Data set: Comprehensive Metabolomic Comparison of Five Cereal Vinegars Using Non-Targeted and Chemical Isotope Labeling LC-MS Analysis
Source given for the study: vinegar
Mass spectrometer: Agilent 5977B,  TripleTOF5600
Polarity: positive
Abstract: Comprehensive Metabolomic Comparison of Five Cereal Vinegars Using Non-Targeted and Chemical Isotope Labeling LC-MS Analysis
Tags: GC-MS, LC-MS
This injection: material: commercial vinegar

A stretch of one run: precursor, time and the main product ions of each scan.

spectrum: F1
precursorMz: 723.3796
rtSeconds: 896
mzs: [723.374, 217.133, 245.128, 568.292, 322.185, 344.205, 156.079, 499.279, 721.041, 663.161, 472.182, 255.148, 360.205, 70.069, 156.072, 316.199, 499.245, 239.139]
intensities: [1.00, 0.11, 0.10, 0.08, 0.06, 0.06, 0.05, 0.04, 0.04, 0.03, 0.03, 0.03, 0.02, 0.02, 0.02, 0.02, 0.01, 0.01]

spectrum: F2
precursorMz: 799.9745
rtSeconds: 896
mzs: [791.434, 147.101, 791.968, 791.463, 791.494, 555.284, 555.302, 131.070, 73.066, 782.297, 653.297, 576.253, 556.267, 149.093, 797.376, 481.266, 57.036, 149.086]
intensities: [1.00, 0.96, 0.63, 0.54, 0.54, 0.42, 0.42, 0.31, 0.29, 0.25, 0.23, 0.21, 0.14, 0.11, 0.08, 0.06, 0.04, 0.04]

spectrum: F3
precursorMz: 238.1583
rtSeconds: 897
mzs: [222.125, 238.157, 206.095, 223.128, 195.104, 194.092, 193.085, 208.111, 167.065, 227.090, 166.062, 223.141, 192.076, 178.072, 220.105, 152.059, 139.054, 141.066]
intensities: [1.00, 0.83, 0.20, 0.18, 0.15, 0.14, 0.11, 0.06, 0.06, 0.06, 0.06, 0.06, 0.05, 0.05, 0.04, 0.03, 0.03, 0.02]

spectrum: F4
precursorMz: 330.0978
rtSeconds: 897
mzs: [165.017, 120.080, 86.097, 121.028, 65.040, 143.117, 266.075, 166.073, 248.051, 217.161, 107.046, 198.088, 143.077, 98.990, 198.101, 166.080, 93.036, 137.958]
intensities: [1.00, 0.60, 0.38, 0.33, 0.31, 0.28, 0.24, 0.22, 0.16, 0.15, 0.12, 0.10, 0.09, 0.07, 0.07, 0.06, 0.05, 0.03]

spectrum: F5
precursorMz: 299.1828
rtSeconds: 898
mzs: [299.182, 267.010, 250.998, 250.982, 283.042, 239.069, 70.065, 207.021, 205.008, 170.083, 209.023, 81.073, 79.058]
intensities: [1.00, 0.82, 0.67, 0.42, 0.27, 0.24, 0.24, 0.23, 0.23, 0.21, 0.15, 0.14, 0.05]

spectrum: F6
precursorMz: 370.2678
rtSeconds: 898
mzs: [144.101, 86.097, 70.067, 183.105, 170.114, 144.111, 155.082, 87.099, 294.167, 268.100, 211.099, 154.095, 103.078, 84.043, 199.174, 181.089, 160.140, 71.069]
intensities: [1.00, 0.94, 0.63, 0.35, 0.34, 0.28, 0.26, 0.24, 0.18, 0.17, 0.15, 0.13, 0.11, 0.10, 0.07, 0.07, 0.07, 0.04]

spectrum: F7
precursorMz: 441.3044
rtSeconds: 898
mzs: [441.307, 169.133, 296.197, 263.077, 197.119, 197.131, 247.082, 245.185, 136.085, 167.056, 160.130, 116.067, 291.081, 70.064, 70.071]
intensities: [1.00, 0.24, 0.19, 0.18, 0.15, 0.15, 0.10, 0.10, 0.08, 0.06, 0.05, 0.05, 0.04, 0.02, 0.02]

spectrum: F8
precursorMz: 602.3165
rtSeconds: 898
mzs: [263.140, 340.189, 229.153, 199.105, 602.309, 70.066, 227.109, 359.183, 227.098, 374.208, 556.300, 340.207, 457.151, 394.186, 211.145, 220.084, 211.131, 280.126]
intensities: [1.00, 0.50, 0.49, 0.42, 0.36, 0.35, 0.33, 0.28, 0.28, 0.26, 0.23, 0.20, 0.16, 0.15, 0.14, 0.11, 0.11, 0.08]

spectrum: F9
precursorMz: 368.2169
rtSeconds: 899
mzs: [181.096, 70.067, 209.090, 368.214, 86.098, 160.132, 84.046, 276.165, 350.204, 257.174, 209.127, 183.130, 295.140, 257.192, 227.182]
intensities: [1.00, 0.90, 0.59, 0.54, 0.53, 0.50, 0.39, 0.20, 0.07, 0.05, 0.03, 0.03, 0.03, 0.03, 0.03]

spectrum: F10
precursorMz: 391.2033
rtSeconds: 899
mzs: [149.022, 167.031, 373.294, 57.071, 147.122, 143.081, 232.113, 232.127, 373.195, 355.243, 355.283, 121.027, 71.084, 93.033]
intensities: [1.00, 0.09, 0.04, 0.04, 0.04, 0.03, 0.03, 0.03, 0.03, 0.03, 0.03, 0.03, 0.03, 0.02]

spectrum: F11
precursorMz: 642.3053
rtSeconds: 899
mzs: [360.192, 217.135, 425.205, 442.193, 209.091, 263.142, 70.066, 367.211, 306.142, 407.216, 313.138, 311.200, 488.245, 257.126, 181.099, 367.193, 332.153, 616.330]
intensities: [1.00, 0.34, 0.33, 0.32, 0.30, 0.29, 0.26, 0.23, 0.17, 0.16, 0.14, 0.14, 0.13, 0.13, 0.08, 0.08, 0.07, 0.05]

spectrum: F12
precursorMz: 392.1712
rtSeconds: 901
mzs: [285.109, 327.124, 253.082, 345.132, 149.019, 86.099, 221.063, 165.068, 267.098, 199.177, 227.172, 161.060, 309.108, 238.058, 225.092, 297.103, 137.059, 239.069]
intensities: [1.00, 0.83, 0.45, 0.26, 0.25, 0.23, 0.23, 0.23, 0.22, 0.21, 0.19, 0.19, 0.19, 0.17, 0.17, 0.16, 0.16, 0.13]

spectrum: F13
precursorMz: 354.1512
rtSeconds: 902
mzs: [354.150, 336.129, 336.153, 240.127, 195.110, 262.135, 318.219, 318.239, 277.229, 216.139]
intensities: [1.00, 0.52, 0.33, 0.11, 0.10, 0.06, 0.03, 0.03, 0.03, 0.03]

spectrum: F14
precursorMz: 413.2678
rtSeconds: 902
mzs: [209.091, 160.129, 181.097, 282.091, 70.066, 86.095, 395.222, 395.244, 377.278, 160.137, 93.072, 208.079, 86.102, 160.150, 70.071]
intensities: [1.00, 0.74, 0.65, 0.52, 0.32, 0.24, 0.20, 0.20, 0.20, 0.16, 0.15, 0.15, 0.14, 0.13, 0.13]

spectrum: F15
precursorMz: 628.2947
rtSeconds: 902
mzs: [273.141, 420.208, 120.082, 176.092, 245.138, 628.288, 255.142, 610.240, 70.068, 390.206, 217.128, 213.104, 84.043, 158.085, 148.077]
intensities: [1.00, 0.59, 0.20, 0.16, 0.15, 0.14, 0.13, 0.12, 0.11, 0.07, 0.05, 0.05, 0.05, 0.03, 0.03]

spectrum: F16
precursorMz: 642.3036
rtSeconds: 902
mzs: [360.184, 642.297, 263.137, 209.092, 605.293, 181.099, 453.212, 425.209, 70.065, 217.145, 216.091, 460.194, 84.042, 217.135, 351.127, 167.118, 314.156, 223.103]
intensities: [1.00, 0.94, 0.80, 0.40, 0.38, 0.38, 0.33, 0.26, 0.21, 0.18, 0.14, 0.13, 0.11, 0.09, 0.09, 0.08, 0.05, 0.05]

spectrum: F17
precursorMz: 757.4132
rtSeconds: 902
mzs: [757.416, 390.195, 323.065, 754.986, 390.234]
intensities: [1.00, 0.48, 0.06, 0.05, 0.02]

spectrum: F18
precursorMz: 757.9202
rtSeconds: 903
mzs: [757.916, 84.045, 503.131]
intensities: [1.00, 0.04, 0.03]

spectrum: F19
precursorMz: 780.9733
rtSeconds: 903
mzs: [147.098, 745.252, 131.071, 383.073, 780.964, 763.322, 263.135, 197.124, 75.049, 295.169, 70.068, 129.103]
intensities: [1.00, 0.75, 0.59, 0.54, 0.38, 0.38, 0.33, 0.19, 0.18, 0.12, 0.12, 0.08]

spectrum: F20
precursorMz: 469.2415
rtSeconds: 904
mzs: [244.134, 469.239, 337.153, 181.095, 147.074, 226.110, 197.131, 209.101, 209.087, 208.104, 70.067, 337.134, 207.105, 245.124, 385.207, 245.140, 227.095, 451.252]
intensities: [1.00, 0.65, 0.50, 0.42, 0.39, 0.38, 0.32, 0.25, 0.23, 0.23, 0.23, 0.17, 0.16, 0.14, 0.13, 0.11, 0.10, 0.10]

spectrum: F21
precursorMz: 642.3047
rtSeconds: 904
mzs: [360.191, 217.133, 425.195, 209.094, 314.151, 263.143, 70.069, 495.230, 120.083, 181.099, 464.223, 642.309, 306.155, 494.206, 263.130, 624.289, 250.052, 128.082]
intensities: [1.00, 0.47, 0.32, 0.20, 0.18, 0.18, 0.16, 0.15, 0.15, 0.15, 0.15, 0.13, 0.12, 0.12, 0.11, 0.09, 0.08, 0.06]

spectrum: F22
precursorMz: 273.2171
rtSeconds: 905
mzs: [86.098, 160.132, 69.072, 200.107, 256.175, 143.085, 199.185, 128.060, 199.172, 238.158, 188.104, 110.061, 129.072, 67.055, 172.110]
intensities: [1.00, 0.38, 0.20, 0.20, 0.09, 0.05, 0.03, 0.03, 0.03, 0.03, 0.03, 0.02, 0.02, 0.02, 0.02]

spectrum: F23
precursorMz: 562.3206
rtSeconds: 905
mzs: [263.139, 215.142, 217.122, 173.094, 70.066, 160.079, 137.058, 86.100, 187.113]
intensities: [1.00, 0.20, 0.18, 0.16, 0.13, 0.12, 0.11, 0.06, 0.04]

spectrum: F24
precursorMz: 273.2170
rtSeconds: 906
mzs: [86.098, 160.134, 69.072, 200.107, 256.173, 199.184, 128.062]
intensities: [1.00, 0.46, 0.19, 0.07, 0.04, 0.04, 0.02]

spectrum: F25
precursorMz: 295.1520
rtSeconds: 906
mzs: [249.152, 295.153, 81.072, 149.024]
intensities: [1.00, 0.82, 0.10, 0.06]

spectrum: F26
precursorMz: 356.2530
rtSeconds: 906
mzs: [197.125, 70.067, 169.132, 244.130, 86.096, 84.049, 257.186, 86.105, 217.139, 153.129, 251.971, 219.087, 160.132, 211.143, 55.057, 147.070, 87.095, 141.068]
intensities: [1.00, 0.95, 0.87, 0.78, 0.28, 0.25, 0.24, 0.23, 0.18, 0.15, 0.14, 0.14, 0.13, 0.13, 0.11, 0.11, 0.09, 0.07]

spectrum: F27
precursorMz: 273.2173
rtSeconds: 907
mzs: [86.096, 160.132, 69.071, 200.108, 199.180, 57.058, 273.213, 256.172, 128.061]
intensities: [1.00, 0.43, 0.27, 0.04, 0.03, 0.03, 0.03, 0.02, 0.02]

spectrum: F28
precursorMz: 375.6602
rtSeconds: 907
mzs: [353.144, 358.244, 175.077, 283.078, 340.226, 245.083, 70.066, 375.663, 269.156, 344.144, 263.076, 353.661, 120.077, 163.021, 136.005, 354.154, 200.104, 151.015]
intensities: [1.00, 0.45, 0.29, 0.27, 0.25, 0.25, 0.23, 0.23, 0.19, 0.18, 0.18, 0.17, 0.15, 0.15, 0.15, 0.15, 0.14, 0.12]

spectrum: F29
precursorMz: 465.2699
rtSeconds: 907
mzs: [241.152, 144.100, 70.067, 197.128, 239.141, 420.197, 86.098, 160.130, 465.271, 447.273, 181.074, 84.046]
intensities: [1.00, 0.63, 0.24, 0.18, 0.09, 0.06, 0.05, 0.05, 0.04, 0.04, 0.04, 0.03]

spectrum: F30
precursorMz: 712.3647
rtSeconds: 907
mzs: [244.129, 712.361, 488.251, 217.134, 597.300, 147.076, 245.130, 353.180, 360.191, 441.247, 70.066, 469.245, 322.171, 227.102, 391.202, 450.227, 569.316, 130.049]
intensities: [1.00, 0.57, 0.49, 0.18, 0.15, 0.13, 0.09, 0.08, 0.08, 0.08, 0.06, 0.06, 0.06, 0.05, 0.05, 0.03, 0.03, 0.03]
